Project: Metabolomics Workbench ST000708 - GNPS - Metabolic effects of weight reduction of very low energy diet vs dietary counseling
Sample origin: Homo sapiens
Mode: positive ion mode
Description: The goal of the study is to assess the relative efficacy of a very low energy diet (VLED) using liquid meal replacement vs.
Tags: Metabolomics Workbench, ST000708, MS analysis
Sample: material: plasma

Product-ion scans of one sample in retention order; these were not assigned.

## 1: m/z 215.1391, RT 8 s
71.952: 3, 89.036: 27, 98.979: 10, 112.926: 36, 113.032: 17, 113.949: 100, 127.104: 9, 131.074: 17, 131.082: 34, 131.954: 15, 154.931: 29, 154.976: 78, 154.985: 41, 155.078: 5, 156.080: 32, 157.113: 19, 168.100: 13, 172.943: 7, 173.104: 3, 173.126: 83, 173.984: 10, 180.064: 21, 198.127: 20, 215.135: 75

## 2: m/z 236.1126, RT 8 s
84.085: 2, 98.989: 4, 117.049: 3, 152.045: 10, 159.066: 100, 180.107: 10, 201.123: 6, 219.122: 5, 236.110: 65

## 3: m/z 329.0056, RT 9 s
80.976: 5, 98.984: 100, 174.991: 41, 176.988: 17, 250.997: 15, 252.995: 44, 270.149: 5, 329.007: 87

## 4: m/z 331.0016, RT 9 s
91.056: 13, 92.057: 10, 98.984: 100, 99.006: 2, 100.986: 2, 128.967: 5, 149.024: 39, 150.025: 28, 160.091: 3, 174.992: 25, 176.987: 41, 205.089: 10, 206.095: 14, 210.994: 5, 252.995: 59, 254.997: 37, 270.868: 4, 312.956: 2

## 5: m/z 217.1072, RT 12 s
54.987: 7, 55.054: 4, 83.047: 3, 96.953: 5, 98.972: 100, 100.072: 3, 111.038: 6, 114.913: 5, 115.957: 5, 129.061: 3, 138.998: 2, 155.062: 16, 156.927: 3, 157.010: 41, 158.002: 5, 158.082: 3, 173.071: 17, 175.976: 6, 199.088: 4, 199.141: 3, 200.093: 5, 200.120: 3, 200.134: 2

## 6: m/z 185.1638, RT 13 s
55.056: 2, 56.049: 4, 58.067: 10, 58.980: 3, 67.055: 3, 82.995: 4, 84.046: 6, 84.078: 100, 96.019: 6, 101.102: 8, 102.007: 12, 102.961: 3, 102.968: 8, 107.083: 6, 108.076: 17, 121.060: 4, 124.977: 6, 125.020: 17, 126.085: 77, 129.061: 16, 143.075: 25, 143.113: 14, 167.062: 4, 167.104: 6, 167.137: 6, 168.067: 6, 168.084: 4, 170.099: 4

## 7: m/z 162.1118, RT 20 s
57.035: 5, 58.066: 13, 59.071: 3, 60.044: 23, 60.080: 27, 85.025: 30, 102.087: 100, 103.035: 44, 144.061: 3, 145.086: 5

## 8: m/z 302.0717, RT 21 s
112.897: 4, 120.967: 6, 121.971: 3, 136.939: 100, 137.942: 46, 160.035: 3, 180.989: 3, 181.987: 3, 202.965: 5, 203.971: 7, 218.941: 19, 219.944: 37, 242.015: 12, 256.118: 6, 256.131: 2

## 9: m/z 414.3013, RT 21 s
114.895: 12, 136.939: 64, 136.956: 21, 150.979: 4, 174.003: 4, 189.975: 11, 191.982: 8, 192.040: 18, 215.178: 4, 218.940: 36, 218.962: 4, 234.912: 29, 243.178: 7, 262.757: 2, 271.976: 7, 300.947: 10, 300.965: 18, 316.916: 100, 331.949: 11, 332.888: 15, 339.267: 5, 353.980: 37, 353.996: 33, 354.017: 3, 378.088: 23, 379.304: 11, 397.268: 6, 414.301: 74

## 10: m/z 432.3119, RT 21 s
89.066: 7, 112.897: 51, 136.942: 61, 138.937: 14, 234.918: 42, 234.936: 12, 235.904: 10, 235.918: 21, 236.916: 40, 236.932: 7, 260.757: 9, 268.827: 26, 276.889: 7, 284.802: 10, 292.876: 50, 300.846: 8, 321.253: 8, 332.894: 13, 333.898: 29, 333.976: 11, 334.674: 13, 334.702: 13, 334.892: 33, 339.272: 21, 414.295: 100, 414.332: 9, 415.254: 17, 432.313: 58

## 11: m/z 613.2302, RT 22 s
112.895: 19, 136.939: 53, 138.939: 20, 202.967: 29, 218.941: 28, 220.940: 14, 234.917: 41, 236.916: 39, 253.020: 11, 269.002: 19, 284.972: 90, 292.866: 12, 292.879: 22, 294.879: 17, 316.919: 55, 318.916: 41, 332.892: 35, 334.893: 64, 366.975: 23, 414.902: 12, 416.888: 33, 416.901: 13, 432.839: 13, 448.977: 67, 512.885: 21, 514.872: 100, 530.985: 40, 613.236: 84

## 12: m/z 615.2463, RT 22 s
112.894: 4, 136.938: 10, 138.938: 4, 234.919: 4, 236.909: 7, 238.909: 3, 270.826: 3, 276.893: 5, 292.876: 9, 294.876: 5, 297.117: 7, 299.154: 4, 315.131: 4, 316.924: 6, 318.924: 11, 332.891: 5, 334.897: 5, 336.887: 7, 416.898: 9, 418.897: 3, 516.854: 4, 516.883: 10, 524.203: 12, 525.223: 3, 532.823: 5, 597.221: 19, 597.242: 10, 615.250: 100

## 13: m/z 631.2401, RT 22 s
112.895: 42, 114.891: 38, 136.938: 28, 138.943: 22, 173.085: 18, 220.946: 24, 234.915: 24, 235.920: 18, 236.911: 31, 270.826: 44, 276.891: 26, 292.873: 63, 294.869: 34, 299.129: 27, 299.145: 29, 302.964: 17, 308.844: 17, 316.916: 46, 334.892: 35, 336.900: 40, 434.844: 35, 450.813: 17, 464.967: 17, 466.965: 19, 474.849: 17, 532.828: 100, 532.856: 34, 613.243: 54

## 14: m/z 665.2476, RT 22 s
112.895: 33, 114.892: 20, 136.939: 31, 234.912: 26, 268.833: 26, 292.879: 100, 294.875: 37, 302.943: 24, 308.848: 25, 310.842: 32, 315.127: 20, 316.918: 34, 333.117: 40, 334.896: 22, 400.913: 24, 466.944: 22, 468.774: 48, 468.888: 19, 469.081: 39, 565.947: 33, 566.749: 24, 566.921: 29, 566.956: 43, 567.191: 64, 567.752: 41, 582.909: 39, 594.875: 24, 629.216: 30

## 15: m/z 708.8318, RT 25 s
136.939: 26, 218.942: 17, 234.916: 56, 316.919: 61, 332.896: 58, 414.895: 44, 430.875: 11, 512.875: 81, 528.849: 14, 610.766: 3, 610.849: 100, 610.898: 3, 708.826: 69

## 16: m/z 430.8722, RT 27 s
136.940: 92, 176.874: 6, 234.917: 100, 234.949: 3, 332.895: 97, 333.070: 2, 370.998: 7, 430.874: 30

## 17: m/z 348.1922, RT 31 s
57.074: 5, 98.983: 26, 98.996: 4, 103.056: 4, 113.058: 14, 120.080: 100, 163.051: 4, 165.110: 16, 174.979: 6, 176.986: 9, 211.109: 2, 214.040: 4, 252.990: 10, 253.193: 9, 266.151: 10, 286.012: 7, 287.999: 2, 288.013: 2, 304.033: 5, 313.263: 12, 330.989: 20, 331.003: 34, 331.021: 5, 331.065: 23, 331.160: 57

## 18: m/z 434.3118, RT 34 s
59.064: 11, 85.040: 2, 115.058: 1, 119.086: 19, 120.087: 12, 121.090: 4, 135.075: 4, 135.083: 2, 136.081: 5, 137.082: 2, 147.065: 2, 148.067: 1, 209.118: 1, 235.094: 1, 282.153: 2, 283.150: 2, 374.249: 4, 389.178: 4, 416.217: 3, 416.324: 2, 417.217: 57, 417.245: 4, 434.314: 100

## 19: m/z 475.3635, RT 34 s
88.114: 7, 89.115: 3, 100.114: 6, 302.190: 6, 355.087: 3, 376.258: 70, 415.210: 4, 473.842: 2, 475.364: 100

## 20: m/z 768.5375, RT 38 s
376.259: 100, 393.286: 52, 751.509: 10, 768.535: 18

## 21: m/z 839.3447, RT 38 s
425.130: 10, 425.150: 8, 453.166: 100, 463.363: 15, 464.368: 16, 839.347: 17

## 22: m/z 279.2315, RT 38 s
54.989: 4, 81.073: 2, 95.088: 3, 98.975: 100, 121.031: 4, 135.116: 2, 149.023: 58, 158.996: 42, 159.033: 61, 159.116: 2, 173.053: 4, 177.043: 2, 195.141: 3, 201.047: 41, 205.086: 3, 219.054: 18, 219.090: 17, 262.096: 2

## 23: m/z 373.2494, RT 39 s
59.065: 11, 88.113: 91, 171.046: 4, 201.054: 29, 201.078: 7, 247.062: 3, 263.245: 3, 271.942: 7, 286.144: 100, 312.995: 3, 356.097: 8, 356.130: 3, 373.252: 53

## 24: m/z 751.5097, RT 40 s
375.064: 5, 376.259: 100, 437.195: 30, 437.220: 6, 751.515: 37

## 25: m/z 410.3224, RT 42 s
101.063: 2, 133.098: 3, 149.136: 3, 161.126: 5, 195.147: 8, 219.140: 8, 221.154: 3, 247.167: 12, 309.195: 8, 321.272: 5, 321.296: 4, 339.261: 22, 357.278: 100, 357.322: 3, 375.261: 10, 375.279: 3, 375.298: 2, 375.307: 5, 393.251: 33, 393.271: 10, 393.305: 16, 410.324: 38

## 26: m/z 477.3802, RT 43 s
60.083: 2, 102.128: 26, 222.089: 1, 311.188: 2, 363.258: 2, 393.083: 2, 394.267: 2, 417.189: 1, 459.248: 1, 477.379: 100

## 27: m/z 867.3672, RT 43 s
453.165: 100, 807.305: 6

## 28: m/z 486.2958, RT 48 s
83.088: 4, 88.111: 2, 100.113: 23, 105.067: 1, 175.013: 1, 175.025: 1, 266.165: 3, 331.131: 5, 339.164: 3, 387.195: 9, 390.351: 2, 433.361: 11, 451.378: 6, 468.357: 2, 486.294: 100

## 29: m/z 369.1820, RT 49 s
55.059: 4, 83.049: 13, 101.063: 2, 197.127: 3, 218.896: 3, 227.052: 6, 237.039: 5, 257.056: 6, 257.062: 5, 313.086: 3, 313.117: 100, 316.282: 4, 325.002: 2, 352.180: 7, 369.183: 58

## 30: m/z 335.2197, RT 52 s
79.055: 2, 91.054: 4, 95.088: 3, 109.074: 7, 121.093: 8, 149.026: 10, 191.140: 13, 191.154: 5, 197.133: 3, 205.089: 3, 215.006: 7, 216.939: 7, 219.160: 2, 248.160: 2, 250.223: 2, 251.167: 4, 256.887: 5, 256.962: 25, 257.006: 4, 274.853: 4, 274.911: 7, 274.940: 6, 276.170: 6, 284.046: 2, 299.209: 4, 317.213: 6, 318.171: 6, 335.220: 100

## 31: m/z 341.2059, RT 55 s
81.078: 2, 85.046: 2, 152.060: 6, 165.072: 3, 166.077: 3, 167.087: 3, 214.971: 2, 215.012: 2, 218.968: 3, 220.931: 8, 221.016: 9, 228.082: 4, 228.101: 8, 229.049: 12, 233.035: 4, 240.136: 2, 251.045: 4, 258.954: 9, 265.067: 4, 280.958: 3, 281.243: 2, 281.257: 2, 299.259: 6, 306.252: 5, 323.207: 4, 323.240: 4, 324.163: 10, 341.207: 100

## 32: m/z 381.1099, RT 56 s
98.985: 2, 127.087: 1, 170.962: 1, 172.945: 2, 172.962: 3, 196.126: 1, 200.966: 3, 210.954: 1, 214.987: 4, 216.925: 2, 216.951: 2, 223.127: 1, 233.003: 2, 239.126: 3, 260.960: 16, 261.052: 4, 276.985: 2, 320.995: 2, 321.026: 2, 321.098: 1, 321.121: 1, 321.134: 4, 321.252: 1, 324.913: 3, 324.926: 3, 345.228: 1, 345.277: 1, 381.109: 100

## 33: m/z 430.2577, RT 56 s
88.112: 100, 151.094: 3, 236.947: 2, 309.178: 4, 311.241: 11, 333.306: 11, 413.240: 11

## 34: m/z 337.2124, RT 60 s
84.082: 2, 98.974: 2, 125.028: 1, 130.073: 2, 174.938: 3, 198.930: 2, 211.148: 2, 214.950: 1, 216.946: 22, 216.995: 4, 221.157: 1, 234.957: 1, 236.139: 6, 254.118: 2, 254.149: 7, 254.163: 2, 256.966: 2, 258.970: 1, 276.924: 1, 276.946: 1, 277.000: 3, 277.171: 3, 277.191: 2, 300.906: 1, 302.213: 7, 302.231: 1, 319.249: 2, 337.214: 100

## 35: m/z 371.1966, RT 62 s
59.064: 42, 111.042: 12, 129.054: 36, 161.143: 5, 175.014: 13, 259.192: 12, 268.260: 100, 315.142: 10, 355.080: 11, 371.198: 73

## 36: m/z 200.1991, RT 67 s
54.990: 10, 71.954: 3, 97.002: 2, 98.976: 100, 99.014: 3, 140.002: 22, 158.995: 2, 159.035: 10, 183.095: 2, 200.202: 10

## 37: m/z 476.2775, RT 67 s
67.066: 1, 335.261: 33, 458.271: 14, 476.284: 100

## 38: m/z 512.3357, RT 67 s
104.105: 19, 124.993: 9, 184.070: 95, 441.371: 17, 452.225: 23, 452.241: 17, 453.269: 11, 459.393: 12, 468.355: 37, 468.373: 35, 477.388: 100, 494.333: 12, 495.363: 18, 495.405: 24

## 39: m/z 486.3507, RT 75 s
88.111: 20, 163.152: 4, 165.141: 2, 219.213: 8, 245.235: 3, 331.337: 6, 379.311: 5, 391.342: 3, 403.172: 5, 405.357: 18, 415.357: 43, 415.374: 12, 433.355: 17, 433.376: 36, 433.398: 19, 450.356: 7, 451.327: 3, 451.359: 5, 451.387: 15, 469.339: 5, 469.396: 100

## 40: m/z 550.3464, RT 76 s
86.095: 1, 104.108: 4, 119.046: 1, 119.085: 3, 161.020: 2, 184.072: 2, 185.069: 1, 221.086: 2, 264.894: 1, 319.198: 3, 361.271: 1, 367.282: 1, 429.172: 2, 439.222: 2, 447.246: 3, 490.221: 1, 490.255: 1, 491.270: 26, 491.308: 3, 499.210: 1, 507.248: 4, 520.335: 1, 533.255: 5, 533.271: 2, 542.300: 1, 548.549: 1, 548.588: 1, 550.344: 100

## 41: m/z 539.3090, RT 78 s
104.107: 10, 162.944: 1, 184.076: 1, 192.952: 1, 208.029: 1, 215.141: 1, 240.096: 1, 240.107: 1, 319.194: 8, 337.275: 6, 343.262: 1, 379.281: 1, 405.368: 1, 443.191: 1, 455.189: 11, 499.184: 2, 502.251: 2, 502.328: 15, 503.352: 1, 503.407: 6, 503.424: 2, 509.777: 7, 520.350: 1, 521.420: 11, 521.461: 1, 537.575: 1, 537.603: 2, 539.313: 100

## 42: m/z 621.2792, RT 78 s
104.102: 2, 104.113: 3, 184.072: 6, 319.181: 2, 320.197: 3, 520.333: 14, 520.356: 9, 537.207: 7, 541.450: 4, 559.280: 4, 561.271: 4, 591.292: 9, 601.260: 1, 621.276: 100

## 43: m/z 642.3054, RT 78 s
104.101: 1, 104.109: 2, 282.053: 2, 343.195: 8, 343.228: 1, 399.236: 1, 479.191: 4, 523.210: 2, 526.260: 12, 539.194: 1, 542.344: 1, 566.324: 1, 582.283: 33, 582.335: 1, 642.311: 100

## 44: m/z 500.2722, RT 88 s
184.067: 3, 186.076: 1, 186.097: 2, 337.269: 3, 337.286: 2, 374.969: 4, 377.285: 1, 439.210: 4, 439.230: 6, 457.235: 53, 483.370: 5, 500.277: 100

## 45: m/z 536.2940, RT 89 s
86.095: 1, 104.106: 2, 147.064: 2, 163.967: 1, 164.952: 1, 221.078: 1, 221.163: 1, 281.050: 7, 313.272: 1, 326.972: 1, 341.016: 2, 347.290: 1, 405.310: 1, 415.020: 1, 415.046: 1, 415.958: 1, 465.370: 2, 476.156: 1, 476.181: 2, 476.223: 3, 477.224: 22, 483.383: 2, 501.393: 12, 503.080: 1, 503.105: 1, 519.139: 1, 519.404: 10, 536.296: 100

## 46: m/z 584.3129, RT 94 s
86.097: 1, 104.107: 4, 162.947: 1, 184.072: 3, 421.223: 5, 421.249: 2, 459.245: 1, 479.338: 2, 496.333: 1, 496.352: 1, 497.339: 16, 502.353: 1, 518.313: 2, 524.300: 1, 524.336: 3, 525.236: 18, 532.716: 1, 549.455: 3, 554.304: 1, 554.814: 1, 567.464: 1, 582.441: 1, 582.462: 1, 582.479: 1, 584.309: 100

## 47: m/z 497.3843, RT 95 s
86.097: 5, 104.108: 22, 105.110: 7, 124.999: 8, 166.061: 2, 184.073: 100, 185.076: 34, 258.109: 2, 313.275: 2, 314.276: 8, 420.261: 3, 479.334: 60, 495.765: 6

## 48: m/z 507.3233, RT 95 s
86.094: 2, 104.108: 13, 184.073: 2, 221.005: 3, 313.263: 1, 313.283: 6, 342.187: 1, 419.254: 5, 459.254: 11, 462.282: 12, 462.303: 2, 478.333: 26, 488.315: 3, 496.341: 16, 498.310: 4, 507.323: 100

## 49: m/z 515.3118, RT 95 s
86.098: 1, 104.107: 7, 125.003: 1, 136.925: 1, 162.946: 2, 192.958: 1, 222.019: 1, 240.096: 2, 295.199: 1, 313.274: 3, 316.953: 2, 419.254: 1, 431.184: 4, 431.205: 1, 475.213: 2, 476.784: 1, 478.250: 2, 478.283: 1, 478.333: 11, 485.781: 4, 485.813: 1, 513.673: 2, 515.313: 100

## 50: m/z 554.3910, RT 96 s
104.107: 2, 184.072: 12, 478.331: 6, 496.340: 100, 554.390: 12

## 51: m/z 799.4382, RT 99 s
104.107: 8, 184.076: 7, 346.006: 2, 346.032: 3, 459.225: 2, 459.248: 29, 478.324: 2, 496.342: 6, 518.322: 100, 519.324: 13, 534.284: 9, 534.306: 8
